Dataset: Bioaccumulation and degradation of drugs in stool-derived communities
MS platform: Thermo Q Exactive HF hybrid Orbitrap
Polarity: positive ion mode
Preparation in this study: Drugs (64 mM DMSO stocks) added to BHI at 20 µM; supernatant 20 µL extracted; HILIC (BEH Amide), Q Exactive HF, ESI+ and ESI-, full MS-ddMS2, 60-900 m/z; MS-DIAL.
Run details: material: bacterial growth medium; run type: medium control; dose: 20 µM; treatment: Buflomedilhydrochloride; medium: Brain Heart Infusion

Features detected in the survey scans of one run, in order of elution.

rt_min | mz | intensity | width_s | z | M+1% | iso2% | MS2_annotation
2.32 | 291.975 | 8.2e6 | 2 | - | - | - |
2.32 | 290.847 | 5.5e6 | 2 | - | - | - |
2.32 | 377.064 | 4.7e6 | 2 | - | - | - |
2.33 | 132.102 | 1.7e9 | 2 | 1 | 7 | - |
2.33 | 263.139 | 7.3e6 | 3 | 1 | 16 | - |
2.33 | 133.099 | 6.1e6 | 2 | 1 | 8 | - |
2.34 | 86.097 | 3.2e8 | 2 | 1 | 6 | - |
2.34 | 226.155 | 9.7e7 | 2 | 1 | 11 | - | C11H20N3O2+
2.35 | 320.172 | 6.7e6 | 2 | 1 | 17 | - | C15H22N5O3+
2.36 | 229.155 | 1.8e8 | 2 | 1 | 11 | 1 |
2.36 | 79.022 | 1.2e7 | 7 | - | - | - |
2.36 | 267.111 | 1.3e7 | 3 | 1 | 11 | 7 |
2.37 | 212.103 | 6.2e6 | 2 | - | - | - | C9H14N3O3+
2.37 | 302.207 | 4.8e6 | 3 | 1 | 15 | - |
2.38 | 86.097 | 2.9e8 | 3 | - | - | - |
2.38 | 195.088 | 1.4e7 | 2 | 1 | 8 | - | C8H11N4O2+
2.38 | 132.097 | 7.7e6 | 2 | - | - | - |
2.38 | 207.142 | 6.0e6 | 2 | - | - | - |
2.38 | 322.055 | 1.6e7 | 2 | - | - | - | C10H13KN5O5+
2.38 | 148.097 | 1.5e7 | 2 | - | - | - | C6H14NO3+
2.38 | 69.070 | 1.0e7 | 2 | - | - | - |
2.38 | 313.128 | 6.0e6 | 2 | - | - | - |
2.38 | 152.057 | 5.8e6 | 2 | - | - | - |
2.39 | 118.086 | 4.4e9 | 1 | 1 | 5 | - |
2.39 | 284.099 | 1.6e7 | 2 | 1 | 10 | - | C10H14N5O5+
2.40 | 156.042 | 4.0e7 | 3 | 1 | 5 | 8 |
2.40 | 273.121 | 2.6e7 | 2 | 1 | 13 | 9 |
2.40 | 235.165 | 3.3e8 | 2 | 1 | 11 | 1 |
2.40 | 119.083 | 1.9e7 | 3 | 1 | 4 | - |
2.40 | 176.139 | 9.4e6 | 3 | - | - | - |
2.40 | 352.244 | 8.8e6 | 1 | - | - | - |
2.41 | 345.224 | 2.3e7 | 2 | 1 | 13 | - |
2.41 | 693.430 | 5.4e6 | 3 | 1 | 37 | - |
2.42 | 228.146 | 2.0e7 | 3 | 1 | 9 | - |
2.42 | 119.092 | 5.2e6 | 2 | - | - | - |
2.42 | 115.087 | 5.8e7 | 2 | 1 | 5 | - | C5H11N2O+
2.42 | 288.192 | 3.0e7 | 2 | 1 | 12 | - |
2.43 | 576.350 | 4.1e7 | 2 | 1 | 33 | 6 | C28H46N7O6+
2.43 | 217.155 | 3.3e7 | 2 | 1 | 10 | - |
2.43 | 730.359 | 2.2e7 | 2 | 1 | 36 | 10 | C35H52N7O8S+
